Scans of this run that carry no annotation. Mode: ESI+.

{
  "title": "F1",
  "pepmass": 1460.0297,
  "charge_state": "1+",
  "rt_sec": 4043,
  "Mz": [549.5514, 763.1292, 816.4087, 857.6472, 867.4722, 873.4949, 876.7618, 880.7059, 881.9269, 883.6604, 886.5708, 897.0874, 1202.2855, 1262.1685, 1298.1691, 1377.9967, 1385.1945, 1400.1329, 1410.1216, 1414.1708, 1427.4631, 1442.1121],
  "i": [39, 44, 46, 40, 46, 46, 79, 50, 44, 47, 43, 53, 48, 60, 54, 62, 41, 68, 54, 39, 100, 89]
}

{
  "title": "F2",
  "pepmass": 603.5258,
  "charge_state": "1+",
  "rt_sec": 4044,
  "Mz": [93.0688, 95.0844, 97.0637, 97.1000, 107.0842, 109.0998, 111.0791, 111.1155, 113.0948, 121.0996, 123.1152, 135.1150, 137.1306, 149.1304, 151.1460, 153.1253, 163.1460, 165.1615, 177.1614, 247.2387, 265.2490, 603.5258],
  "i": [23, 100, 5, 51, 24, 69, 6, 26, 5, 68, 27, 65, 12, 35, 11, 8, 15, 10, 6, 25, 49, 79]
}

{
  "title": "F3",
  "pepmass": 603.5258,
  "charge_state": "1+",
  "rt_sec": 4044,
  "Mz": [135.1053, 137.1194, 149.0620, 151.1471, 163.1673, 209.1294, 211.1584, 237.2783, 245.2534, 247.1873, 265.1584, 265.7797, 303.2004, 339.1966, 511.6891, 529.6810, 546.9384, 547.5688, 552.6390, 567.4499, 568.5167, 585.7877],
  "i": [3, 4, 3, 3, 5, 3, 3, 4, 2, 20, 100, 4, 2, 3, 6, 25, 3, 5, 2, 4, 4, 8]
}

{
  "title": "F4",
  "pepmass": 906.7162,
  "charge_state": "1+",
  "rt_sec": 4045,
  "Mz": [183.9989, 341.0299, 355.0117, 429.1863, 575.4567, 592.5323, 619.7426, 723.7308, 765.7737, 783.6520, 808.7805, 824.8297, 831.1010, 846.7501, 847.7271, 848.7982, 863.8296, 865.0225, 888.0052, 888.7065, 889.8662, 906.7297],
  "i": [92, 5, 6, 16, 5, 8, 5, 15, 8, 10, 4, 9, 4, 19, 66, 6, 10, 5, 8, 11, 10, 100]
}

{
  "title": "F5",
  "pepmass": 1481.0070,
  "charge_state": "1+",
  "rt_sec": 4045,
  "Mz": [95.0842, 97.1003, 109.0996, 121.0996, 135.1146, 176.9896, 184.0699, 195.0002, 247.2386, 256.9544, 265.2486, 266.2516, 274.9650, 275.9683, 602.5150, 603.5251, 604.5284, 613.2384, 877.4826, 878.4808],
  "i": [5, 2, 4, 4, 3, 4, 2, 2, 3, 8, 12, 3, 100, 4, 3, 56, 44, 3, 3, 2]
}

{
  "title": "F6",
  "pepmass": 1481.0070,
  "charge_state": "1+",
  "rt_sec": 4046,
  "Mz": [602.6288, 603.5900, 604.5979, 859.5363, 860.6472, 875.5725, 876.6057, 877.5660, 878.5365, 879.5276],
  "i": [2, 36, 17, 4, 2, 4, 7, 100, 48, 6]
}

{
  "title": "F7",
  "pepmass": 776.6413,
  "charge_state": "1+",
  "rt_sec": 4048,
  "Mz": [184.1040, 298.9358, 506.6015, 561.4270, 590.3016, 603.5226, 664.6622, 675.0089, 692.5894, 733.6356, 734.4309, 741.4926, 758.5288],
  "i": [100, 8, 3, 3, 5, 4, 5, 5, 2, 4, 5, 2, 37]
}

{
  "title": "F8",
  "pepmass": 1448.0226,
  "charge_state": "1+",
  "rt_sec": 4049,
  "Mz": [577.9746, 704.1866, 759.7009, 845.7004, 847.5267, 849.6439, 871.3990, 872.4265, 873.6473, 874.5973, 875.6471, 876.5531, 878.7031, 950.8279, 1032.7046, 1276.0916, 1349.2789, 1363.9072, 1389.0664, 1390.0511, 1405.5011, 1430.2325],
  "i": [47, 30, 22, 25, 100, 42, 38, 66, 65, 48, 98, 45, 31, 27, 24, 23, 40, 27, 43, 23, 32, 49]
}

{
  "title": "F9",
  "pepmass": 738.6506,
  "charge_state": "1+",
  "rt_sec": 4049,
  "Mz": [95.0844, 97.0999, 109.0998, 111.1154, 121.0995, 123.1152, 127.1100, 135.1149, 137.1306, 155.1409, 211.2026, 237.2180, 239.2335, 265.2490, 439.3722, 465.3873, 467.4024, 493.4182, 495.4334, 521.4481, 549.4797, 577.5104],
  "i": [48, 16, 34, 10, 14, 16, 12, 14, 17, 25, 11, 12, 10, 19, 100, 75, 56, 65, 7, 31, 87, 32]
}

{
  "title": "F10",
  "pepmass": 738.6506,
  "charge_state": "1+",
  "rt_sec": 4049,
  "Mz": [439.3869, 440.1179, 465.4098, 467.4355, 493.4464, 495.4484, 521.4694, 549.4904, 577.5427, 703.5917, 720.7354, 721.6581],
  "i": [93, 3, 60, 60, 52, 8, 34, 100, 47, 3, 3, 28]
}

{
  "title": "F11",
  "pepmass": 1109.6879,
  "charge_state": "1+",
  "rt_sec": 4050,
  "Mz": [389.0755, 390.0544, 450.1700, 660.6250, 661.7978, 680.2448, 827.7209, 837.6521, 853.7283, 949.8033, 1046.4930, 1048.1079, 1050.0563, 1051.7820, 1053.9210, 1064.8528, 1065.9095, 1081.4270, 1082.6038, 1090.9504, 1092.0868, 1100.9779],
  "i": [2, 4, 2, 2, 5, 2, 4, 4, 2, 3, 3, 4, 2, 100, 2, 3, 2, 2, 2, 5, 11, 3]
}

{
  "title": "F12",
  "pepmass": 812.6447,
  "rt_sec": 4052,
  "Mz": [184.0451, 207.8903, 390.4037, 474.5099, 508.5872, 534.6400, 605.6935, 627.6440, 714.6965, 725.5753, 738.9890, 752.5717, 753.5895, 754.6396, 765.3499, 767.8324, 769.6917, 783.3828, 794.1057, 794.8352, 795.6073, 803.8787],
  "i": [39, 69, 15, 34, 21, 21, 80, 46, 46, 66, 6, 10, 100, 11, 6, 9, 17, 7, 9, 31, 18, 7]
}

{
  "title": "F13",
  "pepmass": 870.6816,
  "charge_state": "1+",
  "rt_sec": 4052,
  "Mz": [183.9877, 308.3815, 352.4246, 463.3987, 465.5242, 482.3570, 490.4300, 574.7166, 613.6694, 676.5571, 723.7852, 724.7997, 729.9670, 745.6890, 746.7323, 747.4829, 811.7843, 831.7886, 835.1782, 851.8606, 852.8472, 867.8961],
  "i": [100, 9, 10, 18, 10, 12, 22, 14, 19, 14, 10, 16, 10, 10, 58, 8, 30, 9, 9, 10, 78, 8]
}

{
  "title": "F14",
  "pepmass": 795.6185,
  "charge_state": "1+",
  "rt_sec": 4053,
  "Mz": [197.0220, 325.2646, 419.3790, 509.4543, 511.4030, 545.7828, 575.5428, 585.7702, 599.7125, 611.6886, 612.8201, 615.6462, 661.7000, 685.5773, 692.3241, 713.9454, 735.6213, 736.6732, 747.3859, 763.6688, 765.3436, 777.9247],
  "i": [81, 17, 12, 15, 30, 19, 18, 13, 12, 16, 19, 100, 14, 18, 17, 36, 15, 62, 12, 29, 13, 32]
}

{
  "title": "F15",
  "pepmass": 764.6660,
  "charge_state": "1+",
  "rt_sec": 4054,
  "Mz": [465.4293, 467.4355, 493.4415, 495.5366, 519.5182, 521.5055, 547.5364, 575.5449, 603.5691, 619.6323, 746.4735, 747.6741],
  "i": [100, 3, 56, 2, 4, 9, 11, 56, 28, 2, 3, 25]
}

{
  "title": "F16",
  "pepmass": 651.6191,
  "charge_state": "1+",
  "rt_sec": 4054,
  "Mz": [221.1811, 223.1464, 243.7691, 257.2655, 297.2205, 299.2755, 313.2920, 381.3048, 492.2224, 522.9956, 574.2365, 591.6400, 592.3663, 594.6676, 615.4819, 622.2162, 623.6354, 633.1922, 633.8080, 634.6558, 635.5462, 643.2391],
  "i": [3, 3, 3, 4, 5, 12, 33, 6, 3, 4, 2, 3, 6, 3, 4, 2, 3, 7, 100, 22, 20, 5]
}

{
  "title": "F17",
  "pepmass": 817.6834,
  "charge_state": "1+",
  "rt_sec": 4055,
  "Mz": [124.9981, 184.0704, 185.0740],
  "i": [3, 100, 11]
}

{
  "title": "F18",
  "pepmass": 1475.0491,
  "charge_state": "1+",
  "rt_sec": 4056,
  "Mz": [599.5610, 602.7943, 604.7592, 802.7466, 829.7092, 842.8931, 853.6697, 854.4529, 871.4829, 872.6411, 873.6440, 875.5712, 881.5385, 882.3854, 899.6503, 900.5533, 1006.6488, 1106.8384, 1219.0022, 1407.5972, 1439.5837, 1456.5005],
  "i": [12, 13, 23, 11, 14, 20, 27, 16, 42, 59, 53, 34, 100, 21, 66, 23, 14, 14, 17, 12, 19, 39]
}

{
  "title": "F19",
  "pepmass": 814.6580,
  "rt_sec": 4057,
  "Mz": [184.1073, 199.1100, 408.3767, 413.4669, 420.3617, 423.4725, 441.2985, 476.3953, 504.4438, 516.2118, 522.5445, 538.5670, 558.7246, 571.4947, 583.7047, 594.4288, 608.5300, 755.6964, 784.7349, 796.6610, 797.9946],
  "i": [62, 5, 5, 13, 10, 18, 8, 14, 2, 9, 3, 4, 17, 5, 15, 11, 17, 41, 11, 100, 8]
}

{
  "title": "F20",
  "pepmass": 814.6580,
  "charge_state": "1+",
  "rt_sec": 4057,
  "Mz": [184.0287, 185.1249, 393.3110, 478.4984, 496.0530, 675.6808, 757.6747, 798.7709, 799.7047],
  "i": [100, 7, 3, 3, 2, 7, 7, 16, 2]
}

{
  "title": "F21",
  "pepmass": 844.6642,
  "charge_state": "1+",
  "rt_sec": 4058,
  "Mz": [184.0553, 184.7780, 464.5562, 491.4703, 502.5511, 591.3673, 593.3502, 619.6146, 646.6216, 667.2592, 703.5330, 717.3494, 720.4922, 775.3844, 785.6085, 786.7889, 788.7202, 789.3428, 817.2075, 825.9132, 826.8767, 827.4918],
  "i": [100, 15, 21, 13, 42, 35, 56, 31, 24, 21, 35, 15, 44, 22, 61, 14, 21, 17, 34, 27, 17, 13]
}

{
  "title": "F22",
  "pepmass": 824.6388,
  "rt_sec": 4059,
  "Mz": [765.7145, 766.6708],
  "i": [100, 3]
}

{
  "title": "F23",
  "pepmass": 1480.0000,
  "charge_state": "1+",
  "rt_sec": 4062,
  "Mz": [95.0844, 97.1000, 109.0997, 121.0996, 135.1149, 176.9897, 195.0002, 247.2391, 256.9548, 265.2489, 274.9651, 601.5104, 602.5106, 603.5253, 604.5286, 605.5369, 613.2408, 877.4828],
  "i": [5, 3, 4, 4, 5, 4, 2, 3, 10, 9, 100, 5, 4, 78, 4, 3, 2, 4]
}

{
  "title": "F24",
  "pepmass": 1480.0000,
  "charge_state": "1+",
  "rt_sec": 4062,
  "Mz": [601.5349, 602.5970, 603.5771, 604.5784, 859.5632, 875.5293, 876.5532, 877.5287, 878.4994, 879.5071],
  "i": [3, 4, 37, 4, 4, 11, 13, 100, 13, 5]
}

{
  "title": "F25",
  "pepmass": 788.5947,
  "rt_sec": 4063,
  "Mz": [184.0811, 213.0379, 353.2142, 394.2401, 492.5793, 505.3173, 518.4238, 564.4727, 574.6168, 590.5015, 602.5797, 603.4580, 653.1742, 664.5663, 714.3866, 729.4298, 752.9000, 759.5432, 769.9821, 770.7566, 771.8246, 783.2340],
  "i": [100, 27, 36, 24, 13, 29, 15, 29, 19, 37, 24, 45, 14, 28, 35, 22, 19, 40, 27, 87, 13, 30]
}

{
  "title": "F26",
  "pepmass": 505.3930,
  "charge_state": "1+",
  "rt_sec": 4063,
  "Mz": [95.0841, 97.0996, 104.0424, 107.0841, 108.0430, 109.0997, 111.1151, 115.8755, 121.0994, 123.1150, 126.0723, 135.1141, 137.1298, 147.1759, 181.0336, 264.9747, 269.0099, 291.9511, 334.1397, 425.1662, 479.5261, 487.4356],
  "i": [29, 21, 11, 11, 100, 31, 15, 12, 13, 25, 10, 13, 17, 11, 13, 12, 13, 11, 11, 24, 11, 12]
}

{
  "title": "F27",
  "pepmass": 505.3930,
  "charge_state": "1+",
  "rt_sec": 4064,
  "Mz": [251.1452, 253.0582, 291.2976, 363.1832, 365.0363, 365.7289, 373.1900, 379.1959, 405.2033, 417.2167, 420.4592, 430.3501, 445.4215, 449.3414, 462.1411, 463.2689, 469.4334, 470.2984, 475.0336, 487.3725, 492.4593, 496.2682],
  "i": [19, 32, 13, 21, 15, 14, 22, 12, 22, 16, 25, 12, 30, 29, 15, 20, 20, 18, 19, 100, 15, 34]
}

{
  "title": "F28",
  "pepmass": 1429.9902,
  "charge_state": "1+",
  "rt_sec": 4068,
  "Mz": [504.4582, 578.6670, 579.6433, 725.4791, 768.5474, 825.0374, 826.5151, 835.3794, 851.5603, 852.6116, 853.6106, 880.7137, 1191.7214, 1247.7279, 1294.3206, 1354.5537, 1369.3378, 1395.6567, 1399.7461, 1406.1410, 1407.7816, 1412.2273],
  "i": [12, 85, 48, 14, 17, 16, 21, 13, 97, 100, 98, 31, 11, 17, 11, 18, 20, 13, 16, 11, 21, 51]
}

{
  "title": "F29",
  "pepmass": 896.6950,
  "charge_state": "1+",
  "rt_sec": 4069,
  "Mz": [183.9503, 207.9865, 306.0402, 464.3730, 490.4218, 492.4209, 572.4952, 599.5962, 613.5238, 614.5959, 617.4230, 632.3363, 689.8236, 798.8114, 809.6426, 811.7462, 836.5574, 837.7410, 838.8239, 877.8933, 878.9054, 887.3962],
  "i": [100, 11, 19, 17, 12, 67, 10, 6, 7, 14, 9, 11, 15, 13, 12, 11, 13, 31, 15, 14, 69, 11]
}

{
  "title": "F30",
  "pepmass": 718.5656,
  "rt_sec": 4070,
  "Mz": [165.1359, 184.0529, 265.1906, 275.2851, 293.3592, 321.3087, 361.3359, 377.3409, 378.7868, 379.4088, 433.3742, 453.3211, 537.5134, 565.5754, 579.5021, 589.5039, 593.4183, 621.5548, 643.8594, 644.7712, 700.8119, 701.5747],
  "i": [18, 72, 74, 14, 70, 25, 23, 17, 17, 19, 22, 20, 16, 17, 76, 20, 100, 16, 22, 15, 58, 36]
}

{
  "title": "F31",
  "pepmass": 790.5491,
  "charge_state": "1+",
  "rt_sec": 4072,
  "Mz": [183.9760, 185.2352, 345.1934, 364.1537, 491.3095, 520.6061, 550.5578, 601.5234, 606.7679, 608.4670, 649.8156, 650.7271, 666.8065, 731.5797, 734.9532, 747.6619, 760.7257, 761.3860, 771.8905, 772.8737, 774.2635, 788.0259],
  "i": [37, 13, 19, 20, 44, 25, 12, 13, 31, 13, 62, 13, 17, 100, 14, 16, 12, 29, 22, 79, 14, 20]
}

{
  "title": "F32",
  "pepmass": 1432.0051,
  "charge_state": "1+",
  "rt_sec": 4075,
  "Mz": [564.5773, 579.8888, 767.8983, 812.6442, 818.7678, 847.4894, 852.5288, 853.5759, 968.7354, 1031.8356, 1119.8727, 1125.4077, 1189.9114, 1251.5807, 1258.2433, 1327.6234, 1329.1691, 1332.2097, 1373.9561, 1401.6227, 1404.6785, 1414.2374],
  "i": [21, 11, 18, 19, 14, 16, 30, 21, 17, 13, 13, 16, 11, 12, 13, 13, 16, 16, 21, 23, 16, 100]
}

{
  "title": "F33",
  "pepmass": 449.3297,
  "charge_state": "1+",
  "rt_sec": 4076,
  "Mz": [141.0346, 195.1287, 289.2602, 290.0800, 291.1849, 295.2194, 309.1292, 311.3597, 325.2727, 335.2842, 338.1935, 375.4080, 389.2710, 391.1174, 406.2604, 407.4026, 413.3703, 431.3301, 432.2415, 432.9666, 441.2184, 447.2641],
  "i": [10, 8, 8, 14, 14, 6, 11, 6, 5, 5, 6, 7, 25, 31, 7, 8, 9, 100, 30, 10, 14, 5]
}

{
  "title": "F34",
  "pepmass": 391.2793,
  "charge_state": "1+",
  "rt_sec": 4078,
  "Mz": [113.1246, 149.0237, 167.1100, 177.2275, 195.1933, 217.1110, 225.2463, 251.2204, 259.0838, 261.1894, 279.0687, 287.1172, 293.3061, 294.3294, 299.0382, 331.2425, 333.2779, 347.4119, 355.3716, 363.4429, 374.4353, 383.2015],
  "i": [26, 90, 18, 9, 10, 6, 4, 14, 5, 19, 100, 4, 15, 12, 6, 5, 7, 4, 16, 9, 13, 5]
}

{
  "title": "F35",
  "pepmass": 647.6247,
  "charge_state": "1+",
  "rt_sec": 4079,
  "Mz": [93.0688, 95.0844, 97.1000, 107.0841, 109.0998, 111.1154, 121.0995, 123.1152, 125.1308, 135.1150, 137.1305, 139.1461, 149.1303, 151.1459, 165.1616, 239.2334, 257.2443, 297.2744, 373.3783, 391.3885, 441.2853, 647.6224],
  "i": [2, 25, 100, 2, 19, 56, 5, 11, 15, 4, 6, 2, 3, 3, 2, 8, 3, 6, 3, 4, 4, 17]
}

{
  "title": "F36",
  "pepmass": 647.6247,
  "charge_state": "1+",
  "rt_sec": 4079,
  "Mz": [163.1977, 165.2126, 179.2087, 191.1789, 193.2134, 205.2100, 219.2298, 233.2778, 237.2408, 239.2474, 247.3095, 261.3206, 275.2754, 277.3007, 291.3242, 297.3272, 317.3384, 373.3972, 391.4046, 441.3280, 442.3671, 629.6319],
  "i": [3, 2, 3, 3, 3, 2, 3, 5, 2, 3, 4, 3, 3, 2, 2, 7, 3, 59, 100, 4, 5, 2]
}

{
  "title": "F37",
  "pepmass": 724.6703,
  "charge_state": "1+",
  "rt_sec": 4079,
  "Mz": [93.0690, 95.0845, 97.1001, 105.0686, 109.0999, 119.0838, 121.0995, 129.0527, 131.0833, 133.0992, 147.1138, 164.0063, 203.1761, 266.2794, 294.3126, 312.3216, 313.2707, 361.2689, 364.2563, 681.4722, 688.6857, 706.6961],
  "i": [8, 20, 8, 9, 10, 16, 10, 11, 9, 13, 7, 16, 19, 16, 9, 14, 8, 100, 35, 13, 8, 94]
}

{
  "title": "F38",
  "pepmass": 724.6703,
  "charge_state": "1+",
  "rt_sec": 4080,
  "Mz": [256.1824, 284.2587, 361.3833, 362.3142, 364.4293, 365.4073, 453.4188, 460.3847, 483.5094, 489.4803, 600.7738, 605.8032, 627.5750, 665.4885, 666.6183, 667.2310, 681.5560, 682.5941, 699.7162, 707.0026, 707.7734, 708.7213],
  "i": [13, 5, 7, 6, 15, 7, 7, 5, 6, 6, 12, 7, 35, 12, 100, 7, 7, 48, 4, 20, 56, 9]
}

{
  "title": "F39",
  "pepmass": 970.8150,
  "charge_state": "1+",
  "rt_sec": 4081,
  "Mz": [335.0820, 427.3507, 537.7294, 555.5554, 564.5491, 588.6390, 604.2991, 633.4558, 714.3940, 743.5929, 765.7196, 809.7089, 844.7966, 910.8658, 911.7634, 926.3124, 928.8199, 935.4044, 936.6442, 952.0710, 953.1083, 953.7220],
  "i": [28, 17, 45, 19, 19, 20, 18, 18, 20, 18, 17, 22, 18, 55, 42, 22, 21, 24, 21, 69, 100, 26]
}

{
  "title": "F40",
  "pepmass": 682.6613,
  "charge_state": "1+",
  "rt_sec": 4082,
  "Mz": [264.3154, 311.3552, 383.3377, 425.1973, 549.4605, 559.6349, 577.7798, 622.4297, 623.4597, 624.7686, 625.4953, 626.4464, 627.4129, 633.5505, 639.5215, 640.3706, 646.7469, 647.7903, 664.6161, 665.6192, 666.5145, 674.6591],
  "i": [8, 13, 17, 8, 8, 8, 9, 13, 11, 22, 13, 9, 11, 10, 14, 8, 9, 15, 100, 99, 12, 8]
}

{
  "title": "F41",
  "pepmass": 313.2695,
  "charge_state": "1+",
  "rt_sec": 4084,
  "Mz": [95.0843, 97.0999, 103.0740, 109.0997, 111.1153, 117.0890, 123.1151, 125.1307, 137.1304, 151.1457, 165.1615, 187.1663, 221.2230, 239.2331, 257.2437, 313.2691],
  "i": [12, 4, 2, 8, 1, 1, 5, 1, 2, 1, 1, 1, 1, 4, 12, 100]
}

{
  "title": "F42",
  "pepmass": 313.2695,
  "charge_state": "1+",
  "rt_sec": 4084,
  "Mz": [81.0741, 83.0690, 85.1210, 95.0946, 109.0802, 111.0914, 123.0915, 125.0678, 137.0945, 151.1993, 165.1729, 201.2335, 205.1881, 221.2115, 257.2714, 267.3019, 295.2155],
  "i": [15, 12, 5, 18, 21, 5, 15, 5, 11, 7, 5, 2, 2, 12, 100, 2, 7]
}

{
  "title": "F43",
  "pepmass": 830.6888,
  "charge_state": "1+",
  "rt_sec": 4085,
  "Mz": [184.0622, 185.1049, 280.2758, 510.5603, 541.9080, 561.5222, 578.4733, 579.2741, 588.6854, 602.6552, 619.3909, 646.1648, 647.5056, 771.7269, 786.7991, 788.4653, 795.4624, 808.4113, 812.8523, 813.6759, 825.3322, 828.5604],
  "i": [100, 12, 4, 4, 6, 5, 5, 11, 3, 5, 5, 5, 4, 13, 6, 4, 8, 7, 12, 7, 11, 7]
}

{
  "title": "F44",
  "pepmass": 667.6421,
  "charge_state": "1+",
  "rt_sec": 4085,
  "Mz": [95.0843, 96.0877, 97.0999, 98.1032, 109.0996, 110.1029, 111.1152, 112.1187, 123.1151, 125.1310, 239.2330, 240.2361, 241.2392, 257.2435, 258.2479, 311.2899, 312.2934, 313.2689, 314.2730, 315.2733, 459.3729, 667.6483],
  "i": [49, 19, 100, 33, 37, 12, 60, 22, 26, 18, 34, 29, 10, 13, 14, 80, 58, 42, 67, 23, 11, 18]
}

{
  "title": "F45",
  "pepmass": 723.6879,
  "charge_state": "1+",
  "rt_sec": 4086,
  "Mz": [325.3699, 361.3765, 364.2368, 386.3428, 459.3568, 467.6766, 469.1077, 499.5604, 527.6151, 552.7146, 583.5564, 599.5960, 600.5342, 644.4731, 665.4908, 666.7397, 681.5801, 705.7423, 706.7277, 707.6028, 715.7167, 717.2343],
  "i": [15, 20, 53, 8, 11, 8, 13, 8, 10, 8, 14, 21, 13, 9, 11, 8, 100, 8, 68, 17, 17, 8]
}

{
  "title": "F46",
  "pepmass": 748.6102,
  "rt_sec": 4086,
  "Mz": [183.9750, 184.9793, 186.0094, 364.3828, 563.6773, 625.7205, 667.3925, 689.5170, 706.6023, 730.1978, 731.1646, 731.8955],
  "i": [100, 9, 2, 3, 2, 3, 2, 3, 2, 3, 7, 3]
}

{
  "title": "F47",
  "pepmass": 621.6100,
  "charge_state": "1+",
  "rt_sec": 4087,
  "Mz": [95.0843, 97.1000, 99.1156, 109.0998, 111.1153, 113.1307, 123.1152, 125.1307, 127.1464, 137.1307, 141.1623, 150.8119, 169.1928, 183.2100, 185.9778, 221.2219, 239.2337, 257.2441, 297.2744, 381.3682, 492.9080, 621.6084],
  "i": [44, 32, 22, 31, 14, 14, 18, 4, 9, 10, 5, 2, 3, 3, 2, 3, 26, 9, 24, 3, 2, 100]
}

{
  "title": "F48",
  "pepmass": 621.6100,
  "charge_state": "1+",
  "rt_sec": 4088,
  "Mz": [113.1337, 141.0223, 155.1826, 183.2280, 193.2473, 197.2195, 211.2567, 239.2850, 253.2642, 257.2792, 270.8007, 281.3062, 281.9371, 309.2202, 309.9123, 335.2792, 347.3944, 381.3641, 509.5135, 561.4210, 565.2938, 603.7160],
  "i": [9, 19, 47, 41, 10, 32, 8, 42, 49, 9, 6, 41, 7, 75, 6, 6, 100, 9, 7, 8, 10, 15]
}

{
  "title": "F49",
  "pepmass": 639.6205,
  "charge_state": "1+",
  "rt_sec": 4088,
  "Mz": [175.1459, 257.2610, 283.2893, 330.3366, 337.0272, 361.3643, 369.3660, 383.2334, 415.3876, 451.5201, 575.1885, 579.4545, 580.3582, 581.3964, 582.2660, 583.3047, 591.2902, 598.5261, 607.4455, 611.8770, 621.5241, 622.7953],
  "i": [18, 18, 11, 7, 22, 15, 12, 33, 14, 8, 18, 6, 9, 23, 22, 57, 19, 12, 14, 22, 100, 19]
}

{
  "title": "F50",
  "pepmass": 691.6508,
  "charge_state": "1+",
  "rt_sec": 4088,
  "Mz": [93.0685, 95.0843, 97.0999, 107.0841, 109.0997, 111.1153, 121.0994, 123.1152, 125.1309, 135.1149, 137.1306, 149.1305, 151.1457, 163.1462, 165.1614, 177.1600, 184.0702, 247.2383, 265.2487, 339.2842, 673.6349, 691.6458],
  "i": [4, 51, 100, 4, 42, 53, 27, 21, 19, 27, 8, 15, 8, 9, 8, 5, 19, 26, 45, 52, 4, 58]
}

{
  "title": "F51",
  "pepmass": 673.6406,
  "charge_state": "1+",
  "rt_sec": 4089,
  "Mz": [93.0687, 95.0843, 97.0999, 107.0841, 109.0997, 111.1153, 121.0994, 123.1152, 125.1307, 135.1148, 137.1303, 149.1301, 151.1457, 163.1457, 165.1613, 247.2386, 265.2490, 323.2898, 373.3777, 391.3864, 673.6385],
  "i": [3, 28, 100, 4, 24, 55, 10, 13, 13, 9, 5, 6, 3, 3, 3, 5, 8, 6, 3, 4, 20]
}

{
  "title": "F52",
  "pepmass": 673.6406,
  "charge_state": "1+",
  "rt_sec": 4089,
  "Mz": [149.1398, 165.1141, 177.1401, 179.1331, 207.1519, 219.2018, 233.2499, 247.2422, 261.3250, 265.2299, 275.2684, 289.2782, 291.3278, 303.3337, 307.2872, 321.3267, 323.3153, 335.2489, 373.3942, 391.4257, 417.4132, 655.6848],
  "i": [3, 3, 3, 3, 3, 3, 4, 6, 5, 5, 4, 4, 3, 4, 4, 3, 5, 3, 54, 100, 6, 16]
}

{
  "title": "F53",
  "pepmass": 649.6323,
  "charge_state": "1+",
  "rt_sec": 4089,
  "Mz": [95.0843, 96.0876, 97.0999, 98.1032, 109.0996, 110.1030, 111.1153, 112.1186, 121.0995, 123.1150, 124.1185, 125.1305, 135.1147, 166.0633, 280.8510],
  "i": [25, 8, 100, 34, 18, 7, 41, 16, 5, 9, 3, 7, 5, 2, 2]
}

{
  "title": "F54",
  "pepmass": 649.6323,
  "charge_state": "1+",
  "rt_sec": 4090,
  "Mz": [149.1286, 205.2239, 219.1324, 234.2545, 239.1553, 248.2617, 261.2048, 262.2117, 265.2395, 298.2553, 299.3403, 304.3120, 373.3607, 374.3727, 375.3932, 391.3734, 392.3947, 393.3591, 593.4883, 631.6036, 632.5524, 649.6290],
  "i": [4, 3, 4, 5, 3, 4, 6, 8, 3, 6, 3, 3, 25, 54, 40, 36, 100, 78, 7, 14, 7, 39]
}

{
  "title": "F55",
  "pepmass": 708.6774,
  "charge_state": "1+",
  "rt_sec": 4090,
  "Mz": [339.3632, 340.4017, 354.3404, 413.4320, 425.4326, 426.4161, 453.3254, 563.6444, 581.5703, 582.4432, 583.6190, 585.7228, 589.7373, 648.5833, 649.4216, 663.8806, 666.4901, 668.2983, 673.6879, 690.6376, 691.6709, 692.5099],
  "i": [13, 27, 9, 12, 26, 16, 38, 51, 10, 8, 10, 15, 12, 27, 11, 14, 8, 13, 8, 100, 81, 67]
}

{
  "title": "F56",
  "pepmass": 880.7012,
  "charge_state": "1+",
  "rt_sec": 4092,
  "Mz": [183.9517, 184.9532, 597.5511, 614.5527, 697.6699, 739.7048, 757.7819, 795.7133, 819.6356, 820.6743, 821.6901, 822.5936, 837.6481, 838.6544, 861.8895, 862.6219, 863.7904],
  "i": [92, 4, 3, 4, 6, 25, 3, 3, 3, 32, 100, 3, 53, 2, 3, 10, 2]
}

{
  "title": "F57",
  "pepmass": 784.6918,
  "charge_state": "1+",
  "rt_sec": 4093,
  "Mz": [480.5408, 490.3234, 502.5055, 504.5909, 521.2443, 530.4791, 531.2913, 532.0059, 555.4598, 556.4385, 576.9274, 590.5370, 612.5496, 712.4203, 723.7650, 725.5748, 740.6387, 741.8046, 749.0941, 766.6770, 769.1926, 784.6956],
  "i": [3, 3, 5, 4, 4, 7, 4, 4, 4, 6, 2, 5, 5, 3, 3, 15, 4, 4, 2, 6, 6, 100]
}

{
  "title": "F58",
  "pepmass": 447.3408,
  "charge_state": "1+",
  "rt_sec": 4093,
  "Mz": [99.1078, 141.1091, 149.0502, 289.1161, 307.0957, 369.4463, 387.3136, 388.9722, 429.4091, 430.3507, 431.2679],
  "i": [13, 64, 3, 100, 19, 2, 5, 2, 16, 5, 2]
}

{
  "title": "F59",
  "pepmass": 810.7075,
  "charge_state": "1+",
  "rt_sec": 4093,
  "Mz": [95.0843, 120.9645, 124.9984, 133.0845, 140.8292, 146.9795, 184.0704, 207.9946, 227.8553, 235.9345, 264.2646, 367.2934, 373.8423, 497.1522, 515.1218, 523.6657, 564.0046, 605.5276, 663.4421],
  "i": [5, 6, 5, 5, 3, 35, 100, 14, 2, 3, 13, 3, 3, 4, 3, 3, 3, 4, 3]
}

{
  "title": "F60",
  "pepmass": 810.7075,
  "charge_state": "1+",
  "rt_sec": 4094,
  "Mz": [384.3992, 412.3133, 497.2623, 528.3364, 542.5551, 608.6926, 613.7618, 622.2774, 627.6521, 630.6776, 648.7689, 751.6426, 752.7368, 753.8632, 767.6260, 769.0219, 784.7042, 789.8728, 792.5691, 793.8672, 796.0195, 798.3705],
  "i": [5, 4, 3, 7, 7, 7, 3, 4, 18, 7, 14, 100, 8, 4, 3, 5, 9, 7, 6, 16, 5, 10]
}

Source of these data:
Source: Homo sapiens
Mass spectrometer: LTQ Orbitrap Velos
Sample: material: cultured lung cells, lipid extract; strain: Calu-3; time: 0 h; method: lipidomics LC-MS/MS, positive mode, C18 column, LTQ Orbitrap Velos; treatment: pandemic H1N1 influenza virus (Cal04); extract: MPLEx chloroform/methanol, organic phase (lipids)
Project: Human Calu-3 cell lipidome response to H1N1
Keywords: omics, lipidomics, H7N9
